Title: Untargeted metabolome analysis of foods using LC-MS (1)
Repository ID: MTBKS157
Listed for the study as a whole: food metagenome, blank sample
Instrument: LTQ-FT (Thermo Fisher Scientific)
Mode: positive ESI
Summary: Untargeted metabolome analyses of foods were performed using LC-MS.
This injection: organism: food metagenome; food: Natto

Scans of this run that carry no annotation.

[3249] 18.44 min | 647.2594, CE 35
MZ	RelativeIntensity [%]
215.8786	7.7
244.1875	14.6
257.9563	16.0
301.2962	8.9
354.0844	15.5
372.1851	14.4
386.2052	18.4
390.2726	8.5
465.4871	6.8
466.3715	15.6
483.1600	62.3
484.3400	18.3
500.7529	12.6
501.3986	69.7
517.5135	7.0
519.2317	24.4
594.1645	13.0
611.2854	8.8
612.2355	21.8
628.4186	15.9
629.3754	100.0
630.3042	26.6

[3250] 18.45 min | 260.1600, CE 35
MZ	RelativeIntensity [%]
128.8752	5.1
242.0771	100.0
243.1588	77.4

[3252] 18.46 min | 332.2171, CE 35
MZ	RelativeIntensity [%]
185.0883	5.0
213.0806	100.0
242.9832	10.5
314.2157	74.4

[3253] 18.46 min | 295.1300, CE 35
MZ	RelativeIntensity [%]
120.0035	46.7
130.0416	3.8
147.9295	51.9
230.1298	11.9
249.1582	11.3
260.0510	9.6
265.1771	7.3
277.2706	100.0
278.1238	13.5
286.1411	95.4

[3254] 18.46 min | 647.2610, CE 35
MZ	RelativeIntensity [%]
216.1549	6.4
244.1179	13.2
258.1646	11.7
276.1040	10.1
301.0779	8.1
354.1718	9.8
372.1171	19.0
373.2757	6.0
390.3919	11.0
455.0540	6.8
465.3234	9.6
466.2702	19.8
483.2846	100.0
484.2982	19.5
500.4455	9.9
501.3211	89.7
519.2894	31.7
594.3284	6.9
611.3357	17.4
612.2501	7.6
629.2796	82.6
630.3112	42.7

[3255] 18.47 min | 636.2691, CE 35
MZ	RelativeIntensity [%]
244.2126	8.9
258.8690	5.5
306.9018	5.4
324.8704	100.0
342.9319	15.8
358.3622	4.1
463.8154	4.0
474.0490	6.1
486.9599	62.7
499.2303	3.8
505.1353	8.3
516.4708	3.5
541.7085	3.2
566.7520	7.7
581.0499	4.9
600.4593	4.8
603.3076	8.8
618.2982	17.9

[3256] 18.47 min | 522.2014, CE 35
MZ	RelativeIntensity [%]
162.8702	4.8
325.2144	12.8
325.9572	18.0
330.9769	3.5
339.0126	5.9
352.1262	5.5
358.3770	4.7
376.2999	6.9
379.0908	6.8
447.0947	3.8
452.0388	7.5
458.2345	4.9
459.3207	9.9
469.6700	4.1
480.1475	4.7
486.9366	22.4
487.9350	100.0
503.8853	5.2
505.3697	79.2
506.0348	76.4
513.7663	12.8
515.0473	3.3

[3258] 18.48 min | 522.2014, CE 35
MZ	RelativeIntensity [%]
324.9100	31.4
336.0420	5.2
342.8633	23.8
373.1883	7.6
429.5140	4.3
486.3765	14.4
486.9839	78.2
504.6998	100.0

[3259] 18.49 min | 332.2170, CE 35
MZ	RelativeIntensity [%]
185.0630	7.6
213.0487	100.0
243.0777	17.7
314.1583	66.6
322.7851	5.9

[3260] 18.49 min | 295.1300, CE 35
MZ	RelativeIntensity [%]
120.0538	36.9
130.0520	5.6
147.9525	41.2
230.0772	9.3
249.2027	8.7
260.1308	9.1
265.1082	6.6
277.2490	73.4
278.2481	8.9
286.2080	100.0
287.1578	3.1
289.3281	3.9

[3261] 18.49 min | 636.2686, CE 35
MZ	RelativeIntensity [%]
226.2787	4.2
244.1610	4.4
257.9563	4.6
265.2879	6.4
271.0802	8.3
273.1561	4.2
293.1108	4.1
324.9108	100.0
374.2653	7.2
383.8240	17.2
392.2911	3.9
450.9337	4.2
458.7860	3.3
473.4190	7.5
486.8873	46.7
504.6612	7.4
531.8961	7.0
618.3563	28.2
619.7513	5.6

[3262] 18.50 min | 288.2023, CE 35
MZ	RelativeIntensity [%]
139.9821	3.4
156.1235	3.9
157.0082	12.4
158.0558	12.2
175.0725	28.1
176.0771	29.0
213.0608	3.3
214.1335	6.1
228.2878	3.3
229.1089	17.8
230.2351	10.5
253.1841	12.6
254.2638	10.8
270.3234	18.1
271.2374	82.2
272.2596	100.0
280.0091	8.7

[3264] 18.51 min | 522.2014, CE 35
MZ	RelativeIntensity [%]
324.3611	5.2
324.9982	35.0
342.9875	11.8
373.0726	3.3
486.1324	14.1
487.0079	100.0
503.3954	6.4
504.2819	17.2
505.0072	75.6
513.1688	3.7

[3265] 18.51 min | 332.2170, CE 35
MZ	RelativeIntensity [%]
185.0448	9.2
213.0316	100.0
243.1056	14.3
314.2090	76.7
322.7591	5.0

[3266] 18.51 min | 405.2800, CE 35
MZ	RelativeIntensity [%]
231.1154	23.4
288.3170	100.0
369.2521	3.1
387.2874	11.7

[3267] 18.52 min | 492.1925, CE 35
MZ	RelativeIntensity [%]
171.0942	4.2
217.0789	8.2
240.9103	11.1
258.1411	59.2
259.0858	26.9
276.2085	100.0
302.1645	3.1
317.2395	6.5
327.3513	3.8
345.2172	69.3
428.3671	5.4
438.1349	3.2
452.0910	3.1
456.3485	4.8
457.3280	8.9
473.2083	12.7
474.2740	66.0
475.2293	42.5
482.8705	7.6
485.4749	6.2

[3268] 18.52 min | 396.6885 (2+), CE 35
MZ	RelativeIntensity [%]
156.0279	36.4
162.9951	17.8
249.1618	21.0
251.4998	33.0
269.3077	19.4
306.2096	22.6
312.0515	20.2
314.7583	22.5
329.8368	25.6
332.9756	26.4
335.9091	27.1
353.0415	28.7
360.1288	23.0
378.2521	54.4
379.3930	91.0
380.2605	19.7
387.4452	100.0
388.3516	57.2
486.5781	19.5
504.6583	26.6
530.4271	21.6
550.5452	20.4

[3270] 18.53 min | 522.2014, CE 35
MZ	RelativeIntensity [%]
162.8898	3.8
325.0760	14.0
342.8185	8.1
463.3360	4.4
478.3517	13.5
486.0679	10.3
486.8755	100.0
489.6541	3.0
503.3610	3.6
504.7945	64.0
513.1430	6.5

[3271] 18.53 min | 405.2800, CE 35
MZ	RelativeIntensity [%]
231.0332	31.8
288.3193	100.0
387.2288	15.5

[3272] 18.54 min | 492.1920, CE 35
MZ	RelativeIntensity [%]
216.9982	6.2
241.1935	4.0
247.9510	5.2
258.2251	25.0
259.2490	18.2
261.0435	3.8
276.2081	100.0
288.1837	4.0
327.1475	10.5
341.3587	3.6
345.2578	39.0
378.0397	4.5
439.0551	3.2
446.3480	6.5
455.5054	4.3
456.2646	3.7
457.2911	3.9
474.1978	57.3
475.3158	24.8
477.2874	3.2
479.3107	3.4

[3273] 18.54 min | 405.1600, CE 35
MZ	RelativeIntensity [%]
231.1512	44.2
288.3508	100.0
387.1906	19.3

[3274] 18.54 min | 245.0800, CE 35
MZ	RelativeIntensity [%]
155.0249	9.7
179.0275	15.8
209.0284	100.0
227.0457	8.6
228.0975	3.7
235.8977	7.4

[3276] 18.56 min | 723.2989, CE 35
MZ	RelativeIntensity [%]
219.0976	100.0
345.0611	9.4
381.3080	10.7
392.7719	11.8
464.1568	13.5
475.0789	9.5
483.2680	7.7
487.1647	9.2
507.9581	8.9
515.2809	8.0
558.3514	8.9
559.3311	7.8
560.2731	20.0
576.5179	8.4
589.3051	7.2
599.3330	15.0
658.5427	9.7
685.7845	11.0
686.5231	13.8
687.5222	25.9
704.2933	34.7
705.3900	17.5

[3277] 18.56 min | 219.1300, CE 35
MZ	RelativeIntensity [%]
132.0328	36.1
173.0318	70.7
201.0876	100.0

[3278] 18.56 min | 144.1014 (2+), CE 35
MZ	RelativeIntensity [%]
85.9608	29.2
175.1120	100.0

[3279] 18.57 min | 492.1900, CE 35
MZ	RelativeIntensity [%]
217.1913	3.4
235.2047	3.1
241.1320	16.2
258.2301	34.2
259.1683	23.6
276.1694	100.0
324.8726	3.4
327.0630	6.1
342.9903	3.9
345.2130	44.9
376.3648	3.7
402.4521	4.0
403.2949	3.9
427.3908	3.3
428.4582	4.5
438.1704	7.6
456.3831	15.3
457.3271	4.4
473.5048	7.4
474.3194	59.7
475.3796	19.1

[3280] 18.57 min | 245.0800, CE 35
MZ	RelativeIntensity [%]
155.0046	9.2
179.0604	20.6
209.0150	100.0
226.2562	3.1
227.0707	10.8
228.0269	3.7
235.8226	9.1

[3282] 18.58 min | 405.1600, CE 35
MZ	RelativeIntensity [%]
231.0570	95.5
288.2057	100.0
387.2069	22.1

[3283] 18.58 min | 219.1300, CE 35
MZ	RelativeIntensity [%]
132.0202	33.8
173.0946	69.1
201.0007	100.0

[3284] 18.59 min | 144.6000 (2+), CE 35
MZ	RelativeIntensity [%]
86.0263	30.4
175.0420	100.0

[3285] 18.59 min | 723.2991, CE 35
MZ	RelativeIntensity [%]
219.1602	100.0
241.2875	15.1
399.3227	15.3
406.4767	12.3
435.1452	21.0
451.2913	24.7
490.3253	17.6
495.0717	34.9
524.0341	11.4
541.3829	11.9
543.6055	11.3
559.2661	17.5
577.5350	21.3
591.4788	25.6
598.3516	22.7
616.3113	16.2
668.2161	18.0
669.2319	21.9
686.3815	20.7
687.6453	19.4
704.6027	49.6
705.4913	85.3

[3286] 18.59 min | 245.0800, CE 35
MZ	RelativeIntensity [%]
155.0213	8.5
178.9944	18.7
209.0067	100.0
226.9316	7.2
228.1188	4.9
236.2609	4.2

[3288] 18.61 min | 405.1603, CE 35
MZ	RelativeIntensity [%]
231.0752	100.0
288.2448	60.7
387.3176	18.1

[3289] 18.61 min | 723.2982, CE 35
MZ	RelativeIntensity [%]
219.1529	100.0
339.2305	20.5
446.2915	22.5
472.4338	28.3
485.2089	20.6
489.3427	17.3
490.0208	22.8
507.2501	34.3
511.5530	21.0
518.6902	17.0
524.1571	15.9
543.2005	15.7
559.3843	25.4
591.5246	25.0
615.5743	18.1
618.5123	23.6
668.3758	37.0
686.2591	31.7
687.2626	31.7
704.3494	53.0
705.2881	69.3
706.2661	30.2

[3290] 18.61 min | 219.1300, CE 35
MZ	RelativeIntensity [%]
132.0034	36.5
173.0915	72.9
201.0108	100.0

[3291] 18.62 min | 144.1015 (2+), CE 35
MZ	RelativeIntensity [%]
85.8944	29.8
175.1615	100.0

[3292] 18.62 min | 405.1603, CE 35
MZ	RelativeIntensity [%]
147.9817	8.5
231.1040	21.2
232.1434	33.8
288.1844	72.6
289.3214	16.3
301.0905	22.6
370.0850	15.9
388.1114	100.0
396.9069	4.1

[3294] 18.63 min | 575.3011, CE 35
MZ	RelativeIntensity [%]
202.8697	5.1
216.9749	4.7
288.3323	23.3
314.2812	4.4
331.2290	21.7
332.0898	11.5
342.1437	4.5
347.3424	4.5
349.2108	50.3
405.1152	7.2
415.1594	4.5
425.3557	14.8
441.2915	4.1
443.3685	73.6
462.4136	6.4
523.5075	3.0
529.3292	6.3
540.3320	4.4
541.0502	4.7
557.2890	100.0
558.3944	29.0

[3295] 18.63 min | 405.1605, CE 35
MZ	RelativeIntensity [%]
147.9691	7.4
231.0405	32.0
232.1041	35.9
288.2626	57.0
289.3623	22.5
301.1279	22.4
370.2481	15.7
388.2152	100.0

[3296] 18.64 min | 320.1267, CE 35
MZ	RelativeIntensity [%]
127.0877	6.4
154.9837	36.2
166.0329	38.6
230.9985	100.0
245.0252	13.9
256.1398	13.1
263.0958	23.2
284.2201	3.4
285.2228	7.0
298.3652	3.6
302.1439	55.5
303.1993	18.1
311.8575	14.7

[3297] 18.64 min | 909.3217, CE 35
MZ	RelativeIntensity [%]
405.1997	32.8
410.2015	21.6
412.2349	16.1
437.1553	62.2
438.4631	38.5
472.2880	27.8
483.3052	20.0
502.3936	27.8
505.1736	16.8
514.1028	21.4
526.4465	27.0
544.6406	17.6
576.0568	68.8
737.8809	67.7
747.4796	19.2
793.7272	37.4
803.2464	75.8
804.8167	41.3
845.7368	19.2
856.6464	22.3
890.7108	61.6
891.4708	100.0

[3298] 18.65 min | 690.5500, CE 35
MZ	RelativeIntensity [%]
246.2818	10.9
324.6956	11.7
411.4093	60.4
478.3180	13.5
492.1111	6.2
500.0266	12.9
545.5535	19.2
559.3017	11.1
561.4117	20.3
570.2725	32.1
602.4952	6.2
612.1940	23.6
654.6365	12.9
671.9470	100.0
672.5613	7.3
673.5078	38.4
682.4022	15.2

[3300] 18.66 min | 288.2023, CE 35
MZ	RelativeIntensity [%]
156.0168	8.1
157.0406	10.1
158.0007	6.3
175.0552	48.3
213.1119	12.4
228.1261	9.4
229.2184	15.9
253.2000	15.5
270.3074	36.3
271.2704	100.0

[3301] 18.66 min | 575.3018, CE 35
MZ	RelativeIntensity [%]
216.9358	4.5
228.2858	6.2
234.1667	9.2
258.1962	5.6
288.2450	12.5
313.0582	12.2
330.3387	7.3
331.1545	17.2
333.2201	4.7
349.2130	52.5
397.4060	4.5
404.2167	5.5
425.1974	5.4
428.9236	5.7
443.3735	100.0
488.2352	5.7
527.3428	4.8
539.4239	10.7
540.5114	8.3
556.6003	28.9
557.4483	66.1
558.5676	10.9

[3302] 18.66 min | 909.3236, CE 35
MZ	RelativeIntensity [%]
393.1979	21.5
437.0613	15.3
699.4370	60.5
743.6019	88.9
763.6555	33.6
819.9393	100.0

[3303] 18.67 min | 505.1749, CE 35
MZ	RelativeIntensity [%]
225.0563	6.6
242.1589	9.3
243.0657	8.5
245.1427	7.6
262.1594	28.9
263.1943	19.1
325.0367	7.7
339.8902	9.5
341.1005	5.8
357.2966	13.2
358.2747	11.4
359.2977	6.0
386.3462	12.7
390.3933	9.5
417.3859	6.2
455.9075	9.1
460.0058	6.4
469.3557	70.5
470.4390	21.4
486.3998	61.5
487.2807	100.0
488.1414	10.1

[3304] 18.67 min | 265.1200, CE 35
MZ	RelativeIntensity [%]
166.0386	100.0
201.1274	48.1
229.8051	10.6
247.0176	9.9
256.0533	10.8
256.7111	3.0

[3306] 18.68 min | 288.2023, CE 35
MZ	RelativeIntensity [%]
156.0154	8.8
157.0441	7.4
158.0574	6.4
175.1171	42.3
213.1780	13.2
228.2325	7.7
229.2132	15.8
253.2393	15.1
254.1849	3.2
270.2247	25.6
271.2880	100.0
278.9949	4.6

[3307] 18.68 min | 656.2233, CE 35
MZ	RelativeIntensity [%]
303.3782	18.5
307.2748	16.2
325.1838	38.2
419.3718	91.9
452.6927	42.8
493.2655	12.6
498.4029	36.3
508.3863	35.4
557.9101	65.5
559.9979	15.1
638.3541	100.0

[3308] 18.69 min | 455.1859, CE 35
MZ	RelativeIntensity [%]
185.9839	3.2
188.0298	9.9
276.0543	33.4
287.1036	12.7
294.0347	12.3
338.3306	3.0
347.1184	100.0
365.2154	7.5
437.1557	91.3
446.3024	3.5
447.1471	10.1

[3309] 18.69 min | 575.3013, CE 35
MZ	RelativeIntensity [%]
198.9696	3.6
217.0099	7.3
234.1609	4.4
313.2014	8.7
330.1841	7.0
331.1182	18.5
342.3104	6.8
349.2326	49.4
415.3214	3.7
425.1348	7.5
443.2571	75.0
462.3299	3.4
513.2612	5.9
540.4921	5.0
557.2568	100.0
558.2420	9.3
558.9649	3.8

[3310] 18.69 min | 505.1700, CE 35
MZ	RelativeIntensity [%]
243.1970	7.0
253.9621	7.2
262.2152	11.2
263.1270	17.5
271.2025	5.8
287.0607	8.6
295.2919	4.7
325.0270	13.2
357.2304	5.1
358.1120	17.2
368.1512	18.2
373.4092	6.1
374.2928	5.6
383.1020	5.0
386.2481	11.4
418.2713	5.0
452.5429	5.3
469.2166	70.2
470.1638	17.0
486.4995	56.5
487.2888	100.0
488.2682	8.7

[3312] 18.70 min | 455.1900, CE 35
MZ	RelativeIntensity [%]
188.0567	10.3
276.1098	38.6
287.1071	18.0
294.0591	16.3
347.0977	100.0
365.0402	5.2
425.7683	4.6
437.0942	93.3
446.7492	10.3
447.4844	3.6

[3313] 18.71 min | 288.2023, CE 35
MZ	RelativeIntensity [%]
140.1140	3.3
156.0833	11.4
157.0149	6.8
158.0033	4.5
175.0593	42.3
213.0398	16.3
228.2095	7.5
229.1937	15.0
253.1530	16.1
270.2904	30.8
271.2320	100.0

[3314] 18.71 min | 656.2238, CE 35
MZ	RelativeIntensity [%]
306.8820	7.8
324.9624	11.7
326.7448	22.7
402.6938	15.0
421.9958	7.3
457.7164	7.4
471.0923	12.2
482.0794	6.5
486.9248	5.3
487.9102	12.7
551.4907	9.0
558.3634	4.9
607.8233	8.6
619.6619	6.2
622.3101	3.3
635.1414	8.1
637.3742	9.0
638.3877	100.0
639.8025	14.6
641.4997	20.4
644.7518	9.1

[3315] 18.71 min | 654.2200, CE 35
MZ	RelativeIntensity [%]
324.2243	10.6
324.9496	100.0
342.8336	25.0
353.3751	3.1
400.3169	4.0
451.3806	4.3
482.9318	3.3
486.9492	48.6
503.3712	5.9
505.2430	3.4
506.2207	3.4
507.4557	5.7
516.3890	5.1
578.6160	3.2
590.3306	6.4
610.2271	3.1
618.9473	6.6
635.3531	5.0
636.4786	31.1

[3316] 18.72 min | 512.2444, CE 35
MZ	RelativeIntensity [%]
223.0902	5.3
234.2702	12.5
243.9857	12.4
251.2224	100.0
262.0037	9.6
362.2158	5.0
380.3193	98.4
382.2252	3.8
399.3678	13.5
409.3287	3.0
476.5291	7.2
477.3886	47.4
494.2997	83.3
495.2950	31.1
504.0939	3.1

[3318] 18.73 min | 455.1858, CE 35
MZ	RelativeIntensity [%]
161.9668	5.1
186.0075	3.4
188.0747	8.6
276.0963	38.6
287.1049	13.3
293.9993	14.8
347.0830	100.0
365.1910	8.0
437.1200	96.3
446.8542	9.8
447.4839	5.3

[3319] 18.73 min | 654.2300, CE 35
MZ	RelativeIntensity [%]
271.2317	5.2
289.1762	6.0
325.0980	100.0
342.8087	19.0
412.3533	7.1
450.7649	8.4
464.4273	8.8
486.3359	12.7
487.0169	91.4
488.3561	4.4
502.5098	6.9
503.1714	5.1
504.8204	17.9
535.3165	7.1
595.6307	4.9
610.3969	5.0
618.2307	10.6
635.5116	30.3
636.3748	25.7
637.3012	4.9
644.7316	5.1
645.9014	4.8

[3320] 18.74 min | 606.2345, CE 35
MZ	RelativeIntensity [%]
347.0419	4.5
437.1243	7.1
455.1071	100.0
588.3903	3.7

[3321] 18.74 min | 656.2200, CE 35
MZ	RelativeIntensity [%]
325.0839	11.3
326.0985	9.3
413.2781	5.2
442.3539	5.8
472.5080	4.0
486.9329	8.8
487.6908	5.7
488.8741	9.2
504.5569	3.7
509.1813	3.9
510.4303	3.8
511.5893	5.1
557.3976	5.2
601.5569	6.7
611.3798	6.1
620.4285	4.1
621.4984	7.1
637.4773	31.2
638.3969	100.0
639.4545	68.2
640.4499	3.8
646.9059	3.8

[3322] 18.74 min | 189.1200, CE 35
MZ	RelativeIntensity [%]
71.9022	100.0
143.0619	9.0
170.9329	12.8
171.9977	5.0

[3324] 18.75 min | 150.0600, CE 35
MZ	RelativeIntensity [%]
103.8805	28.6
132.8949	100.0
